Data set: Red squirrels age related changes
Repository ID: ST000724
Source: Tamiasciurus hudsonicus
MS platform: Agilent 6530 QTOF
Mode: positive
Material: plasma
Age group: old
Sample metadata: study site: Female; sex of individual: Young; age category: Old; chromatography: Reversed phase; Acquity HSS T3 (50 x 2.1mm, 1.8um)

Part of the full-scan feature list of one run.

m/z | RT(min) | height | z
143.036 | 1.14 | 3.0e3 | -
427.110 | 1.15 | 5.2e3 | 1
172.984 | 1.17 | 3.1e3 | -
140.064 | 1.19 | 2.5e3 | -
166.067 | 1.20 | 4.1e3 | -
84.047 | 1.21 | 7.6e3 | -
152.034 | 1.22 | 1.3e4 | -
107.072 | 1.23 | 4.1e3 | -
172.981 | 1.24 | 3.7e3 | -
192.070 | 1.28 | 2.6e3 | -
197.986 | 1.29 | 6.6e3 | 1
125.021 | 1.29 | 1.5e4 | -
147.002 | 1.29 | 4.2e3 | -
140.068 | 1.29 | 2.9e3 | -
146.083 | 1.30 | 6.7e3 | -
122.014 | 1.30 | 3.2e3 | -
168.064 | 1.30 | 2.6e3 | -
160.098 | 1.31 | 7.6e3 | -
172.984 | 1.31 | 3.9e3 | -
123.044 | 1.34 | 5.9e3 | -
258.118 | 1.34 | 5.6e3 | 1
119.050 | 1.34 | 3.9e3 | -
450.162 | 1.34 | 5.8e3 | 1
147.075 | 1.34 | 5.7e3 | -
575.126 | 1.34 | 3.3e3 | 1
188.127 | 1.35 | 4.0e3 | -
130.084 | 1.35 | 2.6e3 | -
167.074 | 1.35 | 2.5e3 | -
231.090 | 1.36 | 6.9e3 | -
229.155 | 1.37 | 9.0e3 | 1
125.987 | 1.37 | 7.1e3 | -
172.977 | 1.37 | 4.7e3 | -
158.004 | 1.37 | 3.1e3 | -
84.960 | 1.37 | 2.5e3 | -
113.035 | 1.39 | 7.6e3 | -
245.076 | 1.39 | 3.3e3 | -
182.984 | 1.39 | 3.7e3 | -
267.059 | 1.39 | 3.0e3 | 1
298.086 | 1.42 | 5.3e3 | 1
115.023 | 1.44 | 2.7e3 | -
